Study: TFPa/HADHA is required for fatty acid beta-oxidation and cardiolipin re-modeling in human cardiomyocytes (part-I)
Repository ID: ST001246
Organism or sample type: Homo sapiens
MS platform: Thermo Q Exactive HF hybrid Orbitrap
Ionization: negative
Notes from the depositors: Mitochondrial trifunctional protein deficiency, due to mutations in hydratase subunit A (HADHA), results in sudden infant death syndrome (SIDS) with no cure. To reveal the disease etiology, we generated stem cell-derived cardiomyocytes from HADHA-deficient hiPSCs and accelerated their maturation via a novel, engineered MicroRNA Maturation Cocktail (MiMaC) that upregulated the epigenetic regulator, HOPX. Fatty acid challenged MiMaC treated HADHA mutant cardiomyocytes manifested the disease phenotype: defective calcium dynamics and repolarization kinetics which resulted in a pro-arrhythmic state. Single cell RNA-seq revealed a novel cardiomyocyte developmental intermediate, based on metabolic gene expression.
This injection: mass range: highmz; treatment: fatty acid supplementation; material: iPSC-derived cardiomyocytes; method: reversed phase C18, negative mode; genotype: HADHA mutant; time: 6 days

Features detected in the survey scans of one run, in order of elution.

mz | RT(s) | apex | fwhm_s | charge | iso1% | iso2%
1297.8693 | 388 | 1.6e4 | 3 | 1 | 78 | 36
1518.1165 | 389 | 5.9e4 | 4 | 1 | 105 | 78
1237.8468 | 389 | 2.1e4 | 3 | 1 | 72 | 33
1645.1212 | 389 | 1.8e4 | 3 | 1 | 110 | -
1558.1408 | 389 | 1.6e4 | 2 | - | - | -
1496.1499 | 389 | 8.6e4 | 3 | 1 | 91 | 51
1606.0924 | 389 | 4.8e4 | 4 | 1 | 103 | 92
1611.1259 | 389 | 3.1e4 | 2 | 1 | 102 | -
1579.1832 | 389 | 2.0e4 | 3 | 1 | 39 | -
1571.1225 | 389 | 1.8e4 | 4 | - | - | -
1706.1201 | 389 | 1.7e4 | 3 | 1 | 97 | 68
1670.1245 | 389 | 1.7e4 | 3 | 1 | 87 | 73
1630.1353 | 389 | 6.3e4 | 3 | 1 | 95 | 100
1509.1438 | 390 | 8.9e4 | 4 | - | - | -
1574.1528 | 390 | 7.6e4 | 3 | 1 | 92 | -
1700.2858 | 390 | 7.4e4 | 3 | 1 | 98 | 50
1530.1384 | 390 | 6.1e4 | 3 | - | - | -
1535.1604 | 390 | 5.4e4 | 4 | 1 | 56 | 25
1588.1305 | 390 | 4.5e4 | 3 | 1 | 71 | -
1564.1734 | 390 | 3.0e4 | 2 | 1 | 95 | -
1598.1560 | 390 | 3.0e4 | 2 | - | - | -
1624.1195 | 390 | 2.6e4 | 3 | 1 | 96 | -
1556.1362 | 390 | 2.5e4 | 2 | - | - | -
1349.8665 | 390 | 2.4e4 | 4 | 1 | 79 | 36
1698.1563 | 390 | 2.1e4 | 3 | 1 | 105 | -
1674.1282 | 390 | 2.0e4 | 3 | 1 | 80 | 68
1243.0004 | 390 | 1.6e4 | 3 | - | - | -
1586.1465 | 390 | 2.9e4 | 3 | 1 | 101 | -
1556.2464 | 390 | 1.2e5 | 5 | - | - | -
1576.1655 | 390 | 7.8e4 | 3 | 1 | 70 | -
1435.1260 | 390 | 6.2e4 | 6 | 1 | 49 | 14
1502.1529 | 390 | 6.1e4 | 3 | 1 | 83 | 37
1768.3145 | 390 | 3.7e4 | 2 | 1 | 128 | -
1603.1976 | 390 | 3.0e4 | 4 | 1 | 57 | -
1620.1799 | 390 | 2.1e4 | 3 | 1 | 81 | -
1359.8244 | 390 | 1.6e4 | 3 | 1 | 74 | 73
1600.1741 | 391 | 2.7e4 | 4 | - | - | -
1627.2150 | 391 | 2.6e4 | 2 | 1 | 62 | -
1694.2552 | 391 | 5.5e4 | 2 | 1 | 60 | 27
1580.2577 | 391 | 5.3e4 | 3 | - | - | -
1667.2223 | 391 | 4.1e4 | 2 | 1 | 101 | 98
1601.2081 | 391 | 3.8e4 | 3 | 1 | 101 | -
1383.8726 | 391 | 2.8e4 | 4 | - | - | -
1759.2490 | 391 | 2.3e4 | 2 | 1 | 104 | -
1773.2552 | 391 | 2.1e4 | 2 | 1 | 83 | 81
1705.2446 | 391 | 1.8e4 | 2 | 1 | 94 | -
1631.2464 | 391 | 2.4e4 | 3 | 1 | 100 | 69
1693.2654 | 392 | 1.0e5 | 3 | - | - | -
1323.8511 | 392 | 7.1e4 | 4 | 1 | 72 | 35
1626.2673 | 392 | 6.0e4 | 3 | - | - | -
1677.2490 | 392 | 5.7e4 | 3 | 1 | 107 | 61
1530.2357 | 392 | 5.2e4 | 3 | 1 | 97 | 81
1579.2597 | 392 | 4.4e4 | 3 | - | - | -
1341.9622 | 392 | 2.2e4 | 2 | 1 | 72 | 61
1227.8763 | 392 | 1.9e4 | 3 | 1 | 78 | 38
1653.2427 | 392 | 1.9e4 | 3 | 1 | 77 | 56
1591.2528 | 392 | 8.0e4 | 3 | 1 | 103 | 76
1558.2490 | 392 | 7.6e4 | 5 | 1 | 44 | -
1293.1190 | 392 | 6.9e4 | 2 | 1 | 83 | 40
1361.1457 | 392 | 6.1e4 | 2 | 1 | 91 | -
1375.0964 | 392 | 5.1e4 | 6 | 1 | 87 | 52
1443.1234 | 392 | 4.8e4 | 2 | 1 | 91 | 52
1598.2509 | 392 | 4.5e4 | 2 | 1 | 119 | 73
1296.1219 | 392 | 4.4e4 | 2 | 1 | 61 | 33
1617.2680 | 392 | 4.3e4 | 2 | 1 | 97 | 63
1489.1874 | 392 | 4.1e4 | 3 | 1 | 116 | -
1364.1478 | 392 | 3.5e4 | 2 | 1 | 80 | 40
1447.1378 | 392 | 3.2e4 | 2 | 1 | 94 | 60
1581.2574 | 392 | 3.1e4 | 3 | 1 | 143 | -
1649.2479 | 392 | 2.9e4 | 3 | - | - | -
1771.3521 | 392 | 2.7e4 | 6 | - | - | -
1843.4252 | 392 | 2.4e4 | 1 | 1 | 128 | 91
1384.8750 | 392 | 2.3e4 | 4 | 1 | 51 | -
1606.2636 | 392 | 1.9e4 | 3 | 1 | 85 | -
1409.9874 | 392 | 1.7e4 | 2 | 1 | 100 | -
1629.2371 | 392 | 1.5e4 | 4 | 1 | 81 | -
1830.4004 | 392 | 1.5e4 | 1 | - | - | -
1836.3639 | 392 | 3.1e4 | 5 | 1 | 51 | -
1849.3814 | 392 | 2.2e4 | 4 | 1 | 76 | -
1811.3961 | 392 | 1.7e4 | 4 | 1 | 83 | -
1253.8987 | 392 | 1.7e4 | 5 | - | - | -
1785.3316 | 392 | 1.6e4 | 3 | - | - | -
1718.2816 | 392 | 1.6e4 | 2 | - | - | -
1738.3410 | 392 | 6.5e4 | 5 | - | - | -
1355.8773 | 392 | 5.7e4 | 4 | 1 | 95 | 45
1565.2368 | 392 | 3.4e4 | 6 | - | - | -
1520.2471 | 392 | 2.8e4 | 3 | - | - | -
1614.2832 | 392 | 2.5e4 | 4 | - | - | -
1699.3630 | 392 | 1.8e4 | 5 | - | - | -
1730.4015 | 392 | 1.5e4 | 3 | - | - | -
1515.2235 | 393 | 1.1e5 | 5 | 1 | 93 | -
1539.2624 | 393 | 5.2e4 | 4 | 1 | 108 | -
1834.3587 | 393 | 4.3e4 | 4 | 1 | 108 | -
1491.2032 | 393 | 3.7e4 | 4 | 1 | 77 | -
1415.8996 | 393 | 3.6e4 | 4 | 1 | 73 | 37
1820.3392 | 393 | 3.3e4 | 5 | 1 | 113 | -
1553.2737 | 393 | 3.2e4 | 4 | 1 | 105 | 45
1828.3362 | 393 | 2.8e4 | 5 | 1 | 95 | 45
1363.1518 | 393 | 2.5e4 | 2 | - | - | -
1684.8721 | 393 | 2.0e4 | 3 | 1 | 127 | 102
1479.9860 | 393 | 2.0e4 | 9 | - | - | -
1842.3558 | 393 | 1.9e4 | 5 | - | - | -
1848.3749 | 393 | 1.9e4 | 5 | - | - | -
1677.8617 | 393 | 3.5e4 | 3 | 2 | 120 | -
1319.1351 | 393 | 2.8e4 | 4 | 1 | 93 | -
1679.3672 | 393 | 2.1e4 | 3 | - | - | -
1670.8530 | 393 | 1.6e4 | 4 | - | - | -
1739.3439 | 393 | 7.2e4 | 4 | - | - | -
1707.3551 | 393 | 4.5e4 | 5 | 1 | 61 | 43
1566.2413 | 393 | 2.9e4 | 6 | - | - | -
1666.8504 | 393 | 2.2e4 | 3 | - | - | -
1674.8434 | 393 | 2.1e4 | 4 | - | - | -
1677.3670 | 393 | 1.9e4 | 3 | - | - | -
1624.3477 | 394 | 3.6e4 | 3 | 1 | 119 | -
1843.3618 | 394 | 1.9e4 | 3 | - | - | -
1737.3466 | 394 | 1.5e4 | 4 | - | - | -
1674.3628 | 394 | 8.0e4 | 4 | 1 | 33 | 15
1664.3362 | 394 | 7.4e4 | 5 | 1 | 69 | 52
1706.3553 | 394 | 3.9e4 | 5 | - | - | -
1678.8654 | 394 | 3.4e4 | 3 | - | - | -
1664.8565 | 394 | 3.1e4 | 3 | 2 | 165 | -
1671.8565 | 394 | 2.8e4 | 3 | 1 | 121 | -
1658.8519 | 394 | 2.2e4 | 3 | 1 | 121 | -
1661.8323 | 394 | 2.1e4 | 4 | - | - | -
1818.3986 | 394 | 1.9e4 | 4 | - | - | -
1613.7857 | 394 | 1.9e4 | 3 | - | - | -
1698.3447 | 394 | 1.7e4 | 4 | - | - | -
1714.8416 | 394 | 1.7e4 | 3 | - | - | -
1710.3538 | 394 | 1.6e4 | 4 | - | - | -
1648.3452 | 394 | 4.6e4 | 3 | - | - | -
1703.3767 | 394 | 2.1e4 | 3 | 1 | 41 | -
1667.3428 | 394 | 2.0e4 | 4 | - | - | -
1652.3558 | 394 | 1.8e4 | 3 | 2 | 133 | -
1693.3402 | 394 | 1.7e4 | 3 | 1 | 88 | 89
1660.8382 | 395 | 3.1e4 | 3 | - | - | -
1651.8452 | 395 | 2.1e4 | 2 | - | - | -
1474.1561 | 395 | 1.9e4 | 3 | 1 | 60 | -
1626.3612 | 395 | 1.9e4 | 4 | - | - | -
1653.3584 | 395 | 1.6e4 | 2 | - | - | -
1653.8390 | 395 | 1.5e4 | 2 | - | - | -
1743.3363 | 395 | 8.7e4 | 5 | - | - | -
1712.3281 | 395 | 4.6e4 | 4 | 1 | 126 | -
1598.3357 | 395 | 3.0e4 | 4 | - | - | -
1401.1125 | 395 | 2.7e4 | 3 | 1 | 119 | 69
1757.3404 | 395 | 2.2e4 | 6 | - | - | -
1823.3609 | 395 | 2.2e4 | 5 | - | - | -
1657.8546 | 395 | 1.7e4 | 3 | - | - | -
1715.8361 | 395 | 1.7e4 | 4 | - | - | -
1647.8318 | 395 | 1.7e4 | 3 | 1 | 89 | -
1514.2518 | 395 | 3.7e4 | 4 | - | - | -
1816.3394 | 395 | 1.9e4 | 4 | 1 | 87 | -
1639.3222 | 395 | 1.8e4 | 3 | - | - | -
1772.3485 | 395 | 1.7e4 | 5 | - | - | -
1786.3405 | 395 | 1.8e4 | 4 | - | - | -
1742.3517 | 395 | 1.0e5 | 4 | - | - | -
1808.3455 | 395 | 4.0e4 | 4 | 1 | 107 | 79
1599.3361 | 395 | 3.2e4 | 3 | 1 | 42 | -
1309.1475 | 395 | 2.4e4 | 2 | 1 | 66 | 28
1802.3157 | 395 | 2.0e4 | 5 | 1 | 88 | -
1692.3306 | 395 | 1.9e4 | 2 | - | - | -
1785.3727 | 395 | 1.7e4 | 3 | - | - | -
1995.1155 | 395 | 1.5e4 | 3 | - | - | -
1744.3320 | 395 | 7.1e4 | 5 | 1 | 69 | 46
1333.1505 | 395 | 6.8e4 | 2 | 1 | 85 | 40
1729.3308 | 395 | 5.3e4 | 4 | - | - | -
1513.2488 | 395 | 4.1e4 | 4 | - | - | -
1730.3093 | 395 | 3.9e4 | 4 | 1 | 55 | -
1690.3411 | 395 | 3.3e4 | 6 | - | - | -
1822.3556 | 395 | 2.9e4 | 5 | - | - | -
1782.3377 | 395 | 2.8e4 | 4 | 1 | 83 | -
1527.2589 | 395 | 2.1e4 | 3 | 1 | 100 | 70
1824.3402 | 395 | 2.0e4 | 5 | 1 | 105 | 80
1473.1559 | 395 | 1.8e4 | 3 | - | - | -
1714.3402 | 396 | 7.6e4 | 4 | 1 | 79 | 73
1700.3297 | 396 | 6.4e4 | 3 | 1 | 102 | 71
1608.2950 | 396 | 4.0e4 | 4 | - | - | -
1594.2731 | 396 | 3.6e4 | 6 | 1 | 60 | 19
1650.2552 | 396 | 3.5e4 | 7 | 1 | 62 | -
1794.3281 | 396 | 3.2e4 | 4 | 1 | 89 | 66
1680.3452 | 396 | 2.9e4 | 4 | 1 | 104 | -
1603.2249 | 396 | 2.3e4 | 5 | 1 | 45 | -
1657.2999 | 396 | 2.2e4 | 2 | - | - | -
1307.1342 | 396 | 2.2e4 | 2 | 1 | 80 | -
1758.3262 | 396 | 2.0e4 | 4 | 1 | 68 | 73
1811.3014 | 396 | 1.7e4 | 2 | - | - | -
1787.3559 | 396 | 1.6e4 | 4 | 1 | 114 | -
1649.3436 | 396 | 1.5e4 | 3 | - | - | -
1790.3393 | 396 | 1.5e4 | 5 | 1 | 90 | -
1798.3185 | 396 | 1.7e4 | 3 | 1 | 85 | 75
1703.2946 | 396 | 2.1e4 | 3 | 1 | 110 | 65
1811.3206 | 396 | 1.7e4 | 5 | 1 | 88 | -
1627.2210 | 397 | 2.4e4 | 4 | - | - | -
1721.2914 | 397 | 2.0e4 | 3 | 1 | 79 | -
1692.2886 | 397 | 2.0e4 | 2 | 1 | 110 | 98
1652.2357 | 397 | 1.8e4 | 4 | - | - | -
1691.3152 | 397 | 2.1e4 | 3 | - | - | -
1600.2027 | 397 | 1.5e4 | 2 | - | - | -
1665.3107 | 397 | 1.7e4 | 2 | - | - | -
1639.2956 | 397 | 1.6e4 | 2 | - | - | -
1436.2051 | 398 | 1.8e4 | 2 | 1 | 88 | 44
1571.2241 | 398 | 1.5e4 | 2 | 1 | 59 | 20
1595.2784 | 401 | 1.6e4 | 4 | - | - | -
1546.1794 | 406 | 1.8e4 | 4 | 1 | 94 | 55
1576.1668 | 407 | 1.2e5 | 4 | 1 | 102 | 53
1556.1906 | 407 | 7.8e4 | 3 | 1 | 39 | 13
1634.1261 | 407 | 2.1e4 | 3 | 1 | 86 | -
1654.2531 | 407 | 1.6e4 | 4 | 1 | 93 | -
1399.8640 | 407 | 4.1e4 | 1 | - | - | -
1662.1548 | 407 | 2.8e4 | 5 | - | - | -
1366.8943 | 407 | 1.7e4 | 4 | - | - | -
1595.2816 | 408 | 1.2e5 | 3 | 1 | 86 | 44
1363.8837 | 408 | 1.2e5 | 4 | 1 | 87 | -
1593.2709 | 408 | 1.0e5 | 4 | 1 | 51 | -
1642.1309 | 408 | 7.7e4 | 4 | 1 | 99 | 92
1670.1545 | 408 | 7.3e4 | 4 | - | - | -
1666.1746 | 408 | 7.1e4 | 4 | 1 | 104 | 90
1580.1992 | 408 | 6.4e4 | 4 | 1 | 96 | -
1424.9114 | 408 | 4.9e4 | 4 | 1 | 49 | -
1602.1803 | 408 | 4.6e4 | 4 | 1 | 95 | -
1660.1571 | 408 | 4.0e4 | 4 | 1 | 108 | -
1427.1296 | 408 | 2.8e4 | 4 | 1 | 100 | 60
1677.2821 | 408 | 2.5e4 | 4 | 1 | 93 | -
1646.1421 | 408 | 2.5e4 | 4 | 1 | 153 | -
1625.1628 | 408 | 2.5e4 | 4 | - | - | -
1409.8903 | 408 | 2.4e4 | 4 | - | - | -
1582.2565 | 408 | 2.1e4 | 2 | 1 | 106 | -
1636.1229 | 408 | 1.9e4 | 4 | - | - | -
1608.2784 | 408 | 1.9e4 | 6 | 1 | 78 | 34
1743.1644 | 408 | 1.8e4 | 4 | 1 | 75 | -
1748.1749 | 408 | 1.8e4 | 4 | - | - | -
1663.1488 | 408 | 1.7e4 | 4 | - | - | -
1728.1200 | 408 | 1.6e4 | 4 | 1 | 82 | -
1734.1548 | 408 | 1.6e4 | 4 | - | - | -
1622.2587 | 408 | 1.5e4 | 2 | 1 | 98 | -
1289.8771 | 409 | 2.3e4 | 4 | 1 | 77 | 36
1587.1804 | 409 | 1.1e5 | 4 | 1 | 47 | 27
1365.8905 | 409 | 4.5e4 | 4 | - | - | -
1569.2725 | 409 | 3.7e4 | 4 | 1 | 95 | 56
1410.8936 | 409 | 2.1e4 | 4 | - | - | -
1652.1477 | 409 | 2.1e4 | 4 | 1 | 110 | 51
1610.1846 | 409 | 1.8e4 | 4 | 1 | 117 | -
1426.8856 | 409 | 1.6e4 | 4 | 1 | 81 | 35
1669.1536 | 409 | 8.1e4 | 4 | - | - | -
1423.9093 | 409 | 5.9e4 | 4 | - | - | -
1645.1358 | 409 | 4.1e4 | 4 | - | - | -
1582.2108 | 409 | 2.3e4 | 4 | - | - | -
1706.1647 | 409 | 2.1e4 | 4 | 1 | 106 | -
1682.1295 | 409 | 2.0e4 | 4 | 1 | 90 | 80
1626.1729 | 409 | 2.0e4 | 4 | - | - | -
1742.1620 | 409 | 1.8e4 | 4 | - | - | -
1749.1808 | 409 | 1.7e4 | 4 | - | - | -
1651.2439 | 409 | 1.6e4 | 4 | - | - | -
1735.1555 | 409 | 1.6e4 | 4 | 1 | 66 | -
1349.9047 | 409 | 1.5e4 | 4 | 1 | 93 | 41
1672.2693 | 409 | 4.5e4 | 3 | 1 | 112 | 61
1400.1798 | 409 | 3.2e4 | 3 | 1 | 89 | 43
1624.1567 | 409 | 2.5e4 | 4 | - | - | -
1374.1654 | 409 | 1.2e5 | 3 | 1 | 95 | 48
1671.1561 | 409 | 3.6e4 | 4 | - | - | -
1646.2557 | 409 | 3.0e4 | 3 | 1 | 82 | 73
1604.1896 | 410 | 3.1e4 | 4 | 1 | 56 | -
1218.1364 | 410 | 2.5e4 | 3 | - | - | -
1708.1706 | 410 | 1.8e4 | 4 | - | - | -
1220.1350 | 410 | 1.7e4 | 4 | - | - | -
1386.8831 | 410 | 3.0e4 | 4 | 1 | 32 | -
1465.8789 | 410 | 1.2e5 | 4 | 1 | 79 | 37
1479.8975 | 410 | 6.8e4 | 4 | 1 | 84 | 40
1456.8556 | 410 | 4.6e4 | 4 | - | - | -
1451.8625 | 410 | 4.4e4 | 4 | 1 | 82 | 38
1217.1359 | 410 | 2.1e4 | 3 | - | - | -
1405.8569 | 410 | 8.1e4 | 4 | 1 | 76 | 37
1501.8799 | 410 | 2.5e4 | 4 | - | - | -
1441.8435 | 410 | 2.5e4 | 4 | - | - | -
1219.1356 | 410 | 2.2e4 | 4 | - | - | -
1488.8655 | 410 | 1.8e4 | 4 | 1 | 62 | -
1483.8710 | 410 | 1.7e4 | 4 | 1 | 60 | -
1359.8495 | 411 | 4.0e4 | 4 | 1 | 78 | 35
1422.8684 | 411 | 2.3e4 | 4 | - | - | -
1482.8715 | 411 | 2.3e4 | 4 | - | - | -
1455.8524 | 411 | 5.4e4 | 4 | - | - | -
1395.8271 | 411 | 3.9e4 | 4 | 1 | 78 | -
1457.8517 | 411 | 3.9e4 | 4 | 1 | 83 | 51
1502.8830 | 411 | 2.4e4 | 4 | - | - | -
1487.8617 | 411 | 2.2e4 | 4 | - | - | -
1442.8471 | 411 | 2.0e4 | 4 | - | - | -
1431.8020 | 411 | 2.1e4 | 3 | 1 | 73 | 92
1263.8030 | 422 | 1.8e4 | 4 | - | - | -
1276.8167 | 422 | 3.4e4 | 4 | 1 | 71 | -
1262.8000 | 422 | 2.4e4 | 4 | - | - | -
1266.3014 | 422 | 7.1e4 | 4 | 1 | 73 | 47
1240.2817 | 422 | 5.9e4 | 4 | 1 | 76 | 47
1264.3015 | 422 | 5.8e4 | 4 | - | - | -
1237.2829 | 422 | 4.7e4 | 4 | 1 | 118 | -
1216.7938 | 422 | 2.3e4 | 4 | 1 | 72 | 35
1265.3023 | 423 | 6.8e4 | 4 | - | - | -
1243.2785 | 423 | 1.6e4 | 3 | - | - | -
1239.2818 | 423 | 7.3e4 | 4 | - | - | -
1247.3116 | 423 | 4.9e4 | 3 | 1 | 106 | -
1220.1526 | 424 | 6.6e4 | 4 | 1 | 86 | -
1222.1552 | 425 | 4.5e4 | 3 | 1 | 61 | 27
1349.1837 | 425 | 6.4e4 | 3 | 1 | 90 | 41
1514.1919 | 425 | 3.6e4 | 3 | 1 | 91 | 46
1536.1735 | 425 | 3.1e4 | 3 | - | - | -
1538.1799 | 425 | 1.6e4 | 4 | 1 | 39 | -
1537.1768 | 425 | 3.0e4 | 3 | - | - | -
1715.4173 | 432 | 2.1e4 | 3 | 1 | 55 | -
1571.2861 | 432 | 1.8e4 | 3 | 1 | 103 | -
1655.2683 | 433 | 1.7e4 | 4 | 1 | 86 | 76
1714.3996 | 433 | 2.0e4 | 3 | - | - | -
1597.3006 | 434 | 6.6e4 | 3 | 1 | 100 | 63
1266.1462 | 434 | 5.6e4 | 3 | - | - | -
1746.3664 | 434 | 3.3e4 | 4 | - | - | -
1775.3804 | 434 | 2.2e4 | 4 | - | - | -
1824.3744 | 434 | 2.0e4 | 3 | - | - | -
1855.3895 | 434 | 1.8e4 | 4 | 1 | 94 | -
1839.3995 | 434 | 3.5e4 | 4 | - | - | -
1268.1529 | 434 | 2.3e4 | 3 | 1 | 32 | -
1710.3873 | 434 | 2.1e4 | 4 | - | - | -
1712.3828 | 434 | 2.1e4 | 4 | - | - | -
1628.3789 | 434 | 1.5e4 | 3 | 1 | 108 | -
1679.3012 | 434 | 1.5e4 | 4 | 1 | 113 | -
1664.3575 | 434 | 8.3e4 | 4 | 1 | 105 | 89
1742.3750 | 434 | 2.3e4 | 3 | - | - | -
1841.3828 | 434 | 1.6e4 | 3 | 1 | 80 | 52
1756.3899 | 434 | 8.3e4 | 3 | 1 | 113 | 73
1770.4110 | 434 | 5.9e4 | 3 | - | - | -
1267.1496 | 434 | 5.3e4 | 3 | - | - | -
1774.3863 | 434 | 3.5e4 | 4 | - | - | -
1750.3445 | 434 | 3.1e4 | 4 | 1 | 60 | -
1838.3980 | 434 | 2.8e4 | 3 | - | - | -
1711.3886 | 434 | 2.4e4 | 3 | - | - | -
1825.3777 | 434 | 2.2e4 | 3 | - | - | -
1544.2977 | 434 | 1.9e4 | 3 | 1 | 58 | -
1348.1506 | 434 | 1.8e4 | 4 | 1 | 87 | 47
1747.3714 | 434 | 3.3e4 | 3 | - | - | -
1776.3665 | 434 | 1.6e4 | 4 | - | - | -
1831.3515 | 434 | 1.6e4 | 4 | 1 | 108 | -
1744.3940 | 434 | 1.5e4 | 3 | - | - | -
1771.4150 | 435 | 6.2e4 | 3 | 1 | 79 | 82
1748.3609 | 435 | 3.5e4 | 4 | 1 | 112 | -
1743.3788 | 435 | 2.8e4 | 4 | - | - | -
1840.3976 | 435 | 2.5e4 | 4 | - | - | -
1543.2957 | 435 | 2.2e4 | 3 | - | - | -
1723.3171 | 435 | 1.8e4 | 4 | 1 | 107 | 77
1713.3697 | 435 | 1.8e4 | 4 | - | - | -
1826.3884 | 435 | 1.5e4 | 3 | - | - | -
1828.3694 | 435 | 1.5e4 | 3 | 1 | 84 | 108
1365.8993 | 447 | 1.9e4 | 5 | 1 | 90 | 41
1330.2142 | 448 | 9.7e4 | 4 | 1 | 94 | 75
1294.2379 | 448 | 5.4e4 | 4 | 1 | 100 | -
1354.2589 | 448 | 2.2e4 | 3 | 1 | 100 | 49
1296.2446 | 449 | 2.7e4 | 3 | 1 | 29 | 9
1334.2202 | 449 | 1.8e4 | 4 | - | - | -
1307.2021 | 449 | 2.2e4 | 3 | 1 | 46 | 19
1322.3311 | 449 | 6.0e4 | 3 | - | - | -
1304.1988 | 449 | 4.7e4 | 3 | 1 | 96 | -
1268.2223 | 449 | 2.7e4 | 3 | 1 | 90 | -
1325.3283 | 449 | 3.3e4 | 3 | - | - | -
1317.2985 | 449 | 1.6e4 | 4 | - | - | -
1321.3307 | 450 | 4.8e4 | 3 | - | - | -
1338.3203 | 450 | 7.2e4 | 3 | 1 | 129 | -
1323.3300 | 450 | 7.1e4 | 3 | 1 | 68 | -
1311.3012 | 450 | 4.7e4 | 3 | 1 | 114 | -
1306.2019 | 450 | 3.8e4 | 3 | - | - | -
1326.3281 | 450 | 1.9e4 | 3 | - | - | -
1367.9054 | 455 | 6.0e4 | 5 | 1 | 86 | 37
1389.8874 | 455 | 2.5e4 | 5 | - | - | -
1390.8905 | 456 | 1.9e4 | 5 | - | - | -
1417.9148 | 460 | 1.7e4 | 8 | - | - | -
1415.9024 | 461 | 2.6e4 | 8 | 1 | 92 | -
1393.9207 | 461 | 7.3e4 | 8 | 1 | 84 | 39
1491.9331 | 466 | 2.8e4 | 6 | 1 | 98 | -
1470.9534 | 466 | 7.1e4 | 8 | - | - | -
1493.9417 | 466 | 1.6e4 | 5 | - | - | -
1469.9465 | 469 | 9.9e4 | 9 | - | - | -
1448.9625 | 470 | 7.1e4 | 5 | 1 | 28 | -
1550.9447 | 470 | 2.2e4 | 5 | 1 | 68 | -
1549.9424 | 471 | 2.2e4 | 5 | - | - | -
1343.9053 | 473 | 2.7e4 | 5 | 1 | 73 | 33
1407.9386 | 473 | 1.8e4 | 5 | 1 | 90 | 51
1412.3408 | 474 | 8.1e4 | 3 | 1 | 140 | -
1387.3201 | 475 | 1.1e5 | 3 | 1 | 82 | 66
1385.3208 | 475 | 5.6e4 | 3 | 1 | 127 | -
1395.3504 | 475 | 2.8e4 | 4 | 1 | 133 | -
1418.3375 | 475 | 2.0e4 | 3 | - | - | -
1392.9055 | 477 | 9.1e4 | 5 | - | - | -
1391.9019 | 478 | 1.1e5 | 5 | - | - | -
1372.9289 | 478 | 3.7e4 | 6 | - | - | -
1433.9560 | 478 | 3.2e4 | 4 | 1 | 81 | 43
1371.9269 | 479 | 1.1e5 | 6 | - | - | -
1517.9501 | 479 | 3.6e4 | 8 | 1 | 88 | -
1525.8897 | 480 | 3.9e4 | 3 | 1 | 84 | -
1261.3280 | 480 | 2.2e4 | 3 | 1 | 114 | -
1276.3432 | 480 | 1.6e4 | 3 | - | - | -
1489.9166 | 480 | 1.5e4 | 5 | - | - | -
1607.8954 | 480 | 1.7e4 | 3 | 1 | 77 | 56
1263.3252 | 480 | 2.7e4 | 3 | 1 | 75 | -
1543.9563 | 480 | 2.5e4 | 4 | - | - | -
1603.9105 | 480 | 1.8e4 | 3 | - | - | -
1433.8818 | 480 | 1.8e4 | 3 | - | - | -
